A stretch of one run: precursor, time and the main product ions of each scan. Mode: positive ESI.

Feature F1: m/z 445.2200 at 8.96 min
[297.1475,3 307.1695,3 325.1806,4 339.1952,4 349.1815,3 353.1757,5 367.1887,6 367.2235,4 371.1869,3 371.2226,3 385.2014,8 385.2385,4 395.1858,3 395.2247,3 401.2321,3 413.1905,4 413.2328,3 427.2104,4 427.2575,4 431.9969,8 433.0052,3 445.2242,100]

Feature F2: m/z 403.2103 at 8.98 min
[255.1361,4 265.1195,4 269.1515,4 283.1331,5 283.1678,7 293.1524,4 297.1466,4 297.1832,4 307.1670,4 311.1627,11 325.1780,12 325.2137,4 329.1736,6 343.1606,7 343.1915,10 353.1730,7 357.2055,6 371.1831,16 371.2204,4 385.2002,6 385.2366,4 403.2146,100]

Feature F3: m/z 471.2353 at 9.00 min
[121.1010,58 133.1006,44 201.0898,45 217.1214,43 231.1376,43 299.1658,52 309.1484,42 319.1710,52 351.1573,43 351.1965,52 361.1786,47 365.1755,47 375.1941,43 379.1907,40 393.2079,70 397.2005,65 411.2167,58 427.2456,44 439.2093,70 453.2268,66 453.2675,59 455.9984,100]

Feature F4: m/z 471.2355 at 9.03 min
[175.1106,37 213.1254,32 229.1222,39 323.1651,38 333.1842,40 341.1745,37 347.1640,38 351.1964,53 379.1907,61 393.2050,50 393.2439,51 397.2017,57 407.2588,32 411.1768,35 411.2187,61 427.2469,34 439.2117,49 439.2500,39 453.2244,47 453.2634,40 455.9979,100 457.0034,40]

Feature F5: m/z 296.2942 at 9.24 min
[236.1147,1 236.1508,2 268.1399,1 268.1768,1 281.1301,1 296.2935,100]

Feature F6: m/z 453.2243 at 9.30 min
[201.1275,2 229.1219,2 319.1696,2 333.1854,3 347.1639,2 347.1988,2 361.1804,3 365.1752,2 365.2116,2 375.1956,3 375.2313,3 379.1912,2 379.2284,2 393.2045,5 393.2428,4 409.2372,2 417.1921,2 421.2000,3 421.2383,3 435.2128,3 435.2558,3 453.2267,100]

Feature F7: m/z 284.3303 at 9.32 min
[283.0533,4 284.0576,11 284.0836,1 284.1177,6 284.3022,3 284.3300,100]

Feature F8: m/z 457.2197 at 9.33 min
[100.1113,3 133.1003,2 161.0948,3 175.1109,2 309.1820,2 337.1808,3 351.1951,2 365.1755,3 365.2117,3 379.1877,2 379.2261,5 383.1855,2 393.2029,2 397.1994,5 397.2389,4 407.2237,3 411.2539,3 413.2314,2 425.1923,3 425.2336,3 439.2458,2 457.2153,100]

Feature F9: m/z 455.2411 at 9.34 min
[133.1000,44 171.1158,46 173.0948,43 307.1670,46 321.1476,39 321.1853,51 335.2001,64 349.1780,51 349.2154,48 363.1923,79 377.1727,38 377.2106,89 381.2078,53 391.2283,51 395.2214,100 395.2594,40 405.2057,48 409.2753,47 411.2508,45 423.2131,79 437.2304,61 437.2700,47]

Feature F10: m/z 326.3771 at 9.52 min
[266.1596,1 326.3772,100]

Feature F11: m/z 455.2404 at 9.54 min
[133.1009,3 293.1519,3 303.1739,2 321.1850,3 335.1994,4 349.2139,3 359.2007,3 363.1563,3 363.1991,3 367.1901,3 377.2073,5 381.2065,4 395.1831,3 395.2200,7 395.2581,2 409.2366,3 409.2773,3 411.2514,2 423.2159,4 423.2550,3 437.2335,4 455.2460,100]

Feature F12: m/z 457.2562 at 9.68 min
[107.0854,47 109.1005,63 119.0855,54 123.0799,56 149.0955,50 173.1322,57 187.1108,48 197.1320,50 253.1225,46 293.1555,45 323.1640,60 337.2177,71 347.2024,53 365.2106,77 379.2280,100 383.1856,47 383.2205,64 397.2365,65 407.2235,65 413.2292,46 425.2319,68 439.2458,68]

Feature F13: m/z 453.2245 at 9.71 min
[203.1056,2 243.1372,2 293.1539,2 319.1673,2 323.1644,2 347.1632,2 351.1975,2 361.1799,2 361.2179,2 375.1922,2 375.2320,3 379.2266,3 385.2152,2 393.2053,3 393.2419,4 407.2595,2 409.2365,2 421.1992,2 421.2409,4 435.2560,3 436.0319,2 453.2190,100]

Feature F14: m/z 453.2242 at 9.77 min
[201.1263,2 205.1213,2 213.1265,2 319.2058,2 333.1833,3 351.1963,2 361.1777,2 361.2166,3 365.2491,2 375.1951,4 375.2328,3 379.1891,2 379.2281,2 393.2038,14 393.2432,3 407.2569,2 409.2349,2 421.2004,3 421.2378,4 425.2710,2 435.2520,3 453.2175,100]

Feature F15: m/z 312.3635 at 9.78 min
[311.0843,3 311.9984,11 312.0865,9 312.1485,2 312.3612,100]

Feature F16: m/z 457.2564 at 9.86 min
[121.1011,3 161.1323,3 171.1161,3 199.1476,3 203.1070,3 227.1427,3 283.1730,3 309.1852,3 319.2076,3 337.2160,4 351.1953,3 365.2115,4 379.2246,3 379.2618,3 383.2216,5 393.2437,3 397.2352,6 397.2755,3 407.2599,3 421.2353,4 425.2330,5 457.2632,100]

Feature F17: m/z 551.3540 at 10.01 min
[54.0306,3 56.9419,2 58.0524,3 77.0690,3 93.0698,2 119.9045,3 141.1139,3 168.8709,3 220.0954,4 244.8476,3 247.2391,2 282.3076,2 417.4692,3 536.0615,3 551.3586,100]

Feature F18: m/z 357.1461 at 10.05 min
[159.1155,1 187.1118,1 209.1314,1 237.1279,1 237.1622,1 255.1742,1 269.1525,1 279.1735,2 279.2322,1 283.1297,1 283.1687,4 283.2049,1 297.1489,2 297.1848,6 297.2204,2 311.1638,1 311.2004,1 325.1795,4 325.2162,3 339.1948,1 339.2315,2 357.1471,100]

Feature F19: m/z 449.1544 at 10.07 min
[133.0641,68 149.0950,6 221.1306,4 365.0861,6 383.0970,13 389.2123,11 403.1232,25 403.2634,4 408.1233,14 411.2186,6 413.2321,7 417.2085,7 421.1331,100 426.1380,91 431.2572,7 431.9995,8 433.0037,6 444.1487,62]

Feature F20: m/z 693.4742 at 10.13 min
[78.9543,3 138.1452,4 184.0683,4 242.9055,4 265.2588,3 276.3480,4 310.7986,4 357.1457,17 358.1493,7 359.1436,12 557.9442,4 594.7459,4 693.4788,100]

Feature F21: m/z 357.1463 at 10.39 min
[283.2035,1 297.1845,1 297.2197,1 325.2149,2 357.1462,100]

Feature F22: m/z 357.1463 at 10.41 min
[283.1708,1 289.2165,1 297.2211,1 325.2143,2 339.2328,1 357.1459,100]

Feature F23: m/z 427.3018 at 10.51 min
[69.0695,1 247.1473,2 250.1343,1 276.0326,1 301.1411,1 303.0196,1 315.1200,1 315.1566,1 317.0361,1 328.0631,1 331.0508,1 346.0728,1 370.9256,1 384.9438,1 408.9803,1 411.9663,1 427.3010,100]

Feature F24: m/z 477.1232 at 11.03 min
[235.0743,100 291.1366,51 343.0138,14 399.0758,4 477.1225,81]

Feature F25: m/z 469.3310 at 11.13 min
[141.1266,5 155.1424,9 315.1566,6 329.1726,5 375.3217,37 405.3322,100]

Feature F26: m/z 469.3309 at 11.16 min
[155.1422,5 315.1556,4 375.3217,31 405.3322,100]

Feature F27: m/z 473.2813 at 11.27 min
[86.9868,22 128.0076,5 275.1971,19 289.2120,12 373.3060,100 374.3137,51 375.3204,6 389.3008,14 406.3033,6 415.3227,5 437.3038,50]

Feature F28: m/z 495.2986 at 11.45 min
[77.8923,2 78.0055,2 110.9232,2 117.8487,2 210.2379,2 268.7724,2 304.2048,2 308.7231,2 319.3146,2 338.8383,2 383.1397,10 394.8274,2 422.0953,2 439.1994,10 467.9246,2 495.3027,100]

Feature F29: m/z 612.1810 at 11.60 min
[91.0568,38 114.0728,16 149.0442,8 167.0549,29 221.0836,10 239.0942,54 240.0948,18 241.0911,24 285.0084,21 286.0090,9 287.0097,14 299.0607,36 300.0613,17 301.0583,34 303.0193,13 305.0178,10 355.0688,54 356.0695,38 357.0668,100 373.0787,10 375.0770,20 420.9918,20]

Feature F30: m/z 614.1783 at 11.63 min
[91.0568,41 114.0728,19 167.0548,25 169.0513,15 239.0943,36 240.0949,23 241.0916,49 287.0069,23 299.0608,18 300.0616,17 301.0582,46 302.0584,16 303.0590,15 305.0160,19 355.0678,18 356.0698,24 357.0665,100 358.0670,47 359.0641,66 375.0756,20 377.0744,15 422.9897,16]

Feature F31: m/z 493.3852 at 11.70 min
[60.0679,2 69.9562,1 91.1269,1 119.0254,1 135.1735,1 141.0146,3 162.1956,2 167.9983,1 177.8509,2 200.2537,1 379.2939,2 381.2631,4 433.3630,33 490.5789,2 493.3882,100]

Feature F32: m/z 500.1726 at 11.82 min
[54.9119,25 60.0601,29 99.0957,34 118.0644,34 161.1304,33 174.8349,31 205.8733,32 319.3000,100 336.3247,48 385.8974,33 407.0257,43 425.8612,32]

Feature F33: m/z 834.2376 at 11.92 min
[91.0569,23 114.0727,15 149.0442,15 167.0548,55 221.0832,11 225.0420,27 239.0941,84 240.0946,23 241.0908,19 285.0086,20 299.0607,100 300.0611,36 301.0579,41 303.0190,13 344.9745,12 355.0685,74 356.0692,38 357.0667,54 359.0272,40 360.0280,22 361.0249,28 373.0794,15]

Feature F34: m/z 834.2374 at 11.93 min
[91.0568,25 149.0440,18 167.0547,58 221.0830,17 225.0417,28 239.0938,83 240.0942,26 241.0905,22 285.0082,19 299.0603,100 300.0611,37 301.0581,40 344.9745,14 355.0683,75 356.0689,38 357.0663,56 359.0266,39 360.0273,19 361.0239,28 373.0785,15 415.0335,13 417.0317,13]

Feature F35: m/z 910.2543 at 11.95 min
[91.0567,44 167.0548,69 169.0519,20 225.0420,42 226.0430,20 227.0397,21 239.0940,85 240.0957,39 241.0915,41 285.0083,18 299.0599,69 300.0618,33 301.0588,49 355.0690,38 356.0688,30 357.0672,58 358.0665,16 359.0271,71 360.0272,54 361.0250,100 362.0258,33 363.0240,20]

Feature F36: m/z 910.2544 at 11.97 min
[91.0568,33 114.0730,17 167.0548,51 168.0543,20 169.0508,18 225.0421,38 227.0390,21 239.0940,87 240.0950,36 241.0904,43 299.0604,60 300.0614,35 301.0579,64 355.0689,26 356.0691,27 357.0663,54 358.0689,20 359.0266,64 360.0278,52 361.0249,100 362.0247,30 363.0228,22]

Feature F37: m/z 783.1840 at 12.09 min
[55.0487,1 55.9481,1 67.0886,1 82.9367,1 89.0888,1 99.0015,1 140.0855,1 153.9338,1 302.2694,1 328.0791,1 339.7891,1 347.7110,1 385.7034,1 408.2519,1 445.0218,1 507.0653,1 551.9855,1 554.8034,1 712.5468,1 762.2081,1 769.1826,1 783.1845,100]

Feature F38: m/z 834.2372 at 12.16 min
[91.0568,23 114.0730,15 149.0443,15 167.0548,55 221.0833,14 225.0422,29 239.0941,86 240.0947,21 241.0912,21 285.0088,20 299.0607,100 300.0613,32 301.0580,40 303.0188,14 355.0685,75 356.0696,34 357.0665,55 359.0271,38 360.0279,22 361.0251,27 373.0803,15 375.0776,12]

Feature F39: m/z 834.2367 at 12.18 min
[91.0568,24 114.0728,14 149.0444,11 167.0548,60 221.0833,12 225.0421,28 239.0940,85 240.0945,25 241.0907,20 285.0072,18 299.0606,100 300.0609,39 301.0583,42 303.0189,14 344.9742,12 355.0687,79 356.0690,40 357.0663,55 359.0268,42 360.0279,21 361.0253,30 373.0793,14]

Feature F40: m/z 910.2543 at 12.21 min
[91.0568,39 114.0727,30 149.0437,20 167.0546,70 169.0511,25 225.0419,45 226.0413,20 227.0381,26 239.0941,92 240.0943,47 241.0911,48 299.0602,65 300.0614,42 301.0577,67 355.0687,34 356.0685,38 357.0667,64 359.0270,79 360.0271,66 361.0240,100 362.0244,36 363.0232,26]

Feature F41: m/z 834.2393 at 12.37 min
[91.0569,25 114.0720,12 149.0434,14 167.0549,52 221.0829,14 225.0432,23 239.0942,72 240.0947,22 241.0913,29 285.0092,21 299.0609,100 300.0610,31 301.0602,25 355.0690,91 356.0702,41 357.0671,46 359.0269,49 360.0267,22 361.0225,23 373.0787,18 375.0761,12 420.9961,10]

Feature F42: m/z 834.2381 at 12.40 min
[91.0567,28 114.0725,15 149.0435,20 167.0548,57 225.0419,28 239.0939,84 240.0953,23 241.0910,21 268.9766,15 285.0091,19 286.9861,13 299.0604,100 300.0618,45 301.0593,38 355.0687,74 356.0688,39 357.0664,65 359.0258,52 360.0285,18 361.0244,23 375.0782,17 420.9910,12]

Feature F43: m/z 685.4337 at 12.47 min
[670.4051,1 685.4335,100]

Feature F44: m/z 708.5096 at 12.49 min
[227.1994,24 439.2020,9 495.2638,100 551.3256,100 607.3890,39 663.4605,5]

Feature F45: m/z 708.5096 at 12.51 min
[227.1990,5 439.1986,9 495.2630,100 551.3249,77 607.3874,22]

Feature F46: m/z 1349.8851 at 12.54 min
[685.4326,52 686.4351,100 687.4386,55 727.4667,5]

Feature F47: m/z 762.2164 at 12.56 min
[91.0568,35 114.0727,16 149.0441,19 167.0548,61 169.0512,23 225.0423,20 227.0387,16 239.0939,35 240.0949,22 241.0909,28 299.0608,75 300.0610,60 301.0582,100 302.0587,31 303.0544,22 357.0668,23 359.0276,33 360.0274,33 361.0250,76 362.0250,29 363.0224,21 417.0336,21]

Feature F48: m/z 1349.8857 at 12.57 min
[685.4319,50 686.4350,100 687.4374,50 727.4724,6]

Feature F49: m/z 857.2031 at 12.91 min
[119.0289,1 201.9687,1 229.1398,1 279.3293,1 393.4340,1 431.5117,1 498.3439,1 501.0952,1 615.5212,1 665.4086,1 846.8505,1 855.2087,3 857.2017,100]

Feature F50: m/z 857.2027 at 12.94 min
[61.8880,1 64.9784,1 66.8960,1 68.9867,1 70.9832,1 114.9734,1 149.1685,1 191.1950,1 309.8783,1 371.4046,1 654.9821,1 665.4160,1 855.2055,3 857.2021,100]

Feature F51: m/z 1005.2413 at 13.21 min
[51.9856,4 76.0306,3 80.9536,5 90.1052,4 92.0760,3 110.8778,4 149.1619,4 257.7427,4 326.9345,4 353.3528,4 377.9058,4 387.9892,5 418.6901,4 428.1834,4 430.1636,4 730.6840,4 747.9034,5 1005.2379,100]

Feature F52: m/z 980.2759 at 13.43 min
[91.0567,28 114.0721,9 149.0443,23 167.0547,57 221.0834,11 225.0423,37 226.0411,15 239.0939,77 240.0940,19 281.0479,10 285.0075,22 299.0604,100 300.0612,43 303.0183,11 344.9757,18 345.9751,10 355.0684,40 356.0696,19 359.0267,91 360.0280,43 415.0358,13 589.9635,7]

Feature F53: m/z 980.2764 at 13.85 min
[91.0569,18 149.0444,12 167.0548,53 168.0555,11 221.0828,13 225.0421,38 226.0417,12 227.0225,11 239.0944,76 240.0951,23 281.0498,13 285.0107,10 299.0607,100 300.0616,41 344.9741,15 355.0690,40 356.0688,23 359.0270,89 360.0273,45 373.0826,10 415.0312,13 416.0391,11]

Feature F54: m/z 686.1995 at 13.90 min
[91.0568,37 114.0727,19 149.0442,9 167.0547,38 225.0420,28 227.0400,9 239.0939,47 240.0946,17 241.0909,22 285.0082,10 299.0605,22 300.0607,9 301.0576,15 355.0685,25 356.0688,14 357.0665,32 359.0269,85 360.0277,51 361.0248,100 375.0767,8 420.9923,9 431.0862,11]

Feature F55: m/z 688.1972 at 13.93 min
[91.0567,33 114.0729,20 167.0549,27 168.0561,9 169.0513,14 225.0424,14 227.0388,19 239.0941,27 240.0941,15 241.0913,27 287.0079,9 299.0628,12 301.0585,16 357.0666,26 358.0689,14 359.0305,32 359.0685,13 360.0271,37 361.0251,100 362.0252,46 363.0221,47 433.0895,8]

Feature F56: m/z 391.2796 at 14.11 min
[66.0135,4 68.8828,4 83.0488,4 90.0864,4 90.8985,6 98.0554,4 149.0228,100 152.8568,4 167.0325,13 225.1249,4 275.0428,5 313.1443,5 329.1750,6]

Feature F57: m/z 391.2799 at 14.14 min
[58.0493,6 62.0085,5 71.0232,5 71.0265,5 86.1059,5 91.9581,5 98.8934,5 149.0225,100 156.1302,5 167.0212,5 167.0333,18 204.9230,6 271.1325,6 303.8743,6 323.0502,8 335.1079,6 350.9952,7 380.2677,6 381.0659,6]

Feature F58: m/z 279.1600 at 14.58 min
[53.9195,14 67.9734,13 69.0466,13 127.1283,14 149.0228,100 191.0684,16 219.1005,38 219.1370,14 233.1156,16 255.8802,19 261.1449,18 276.1507,13 279.1596,35]

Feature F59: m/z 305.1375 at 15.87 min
[161.0953,10 175.1111,9 189.0905,9 199.1095,12 203.0697,10 213.1274,12 217.0853,11 217.1218,16 227.1062,10 231.0659,10 231.1018,17 231.1362,15 241.1238,10 245.0798,14 245.1156,21 245.1531,12 259.0956,14 259.1308,38 259.1698,11 287.1275,32 287.1638,16 305.1396,100]

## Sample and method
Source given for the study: environmental samples
Mass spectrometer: Q Exactive
Material: deep seawater dissolved organic matter
Setting: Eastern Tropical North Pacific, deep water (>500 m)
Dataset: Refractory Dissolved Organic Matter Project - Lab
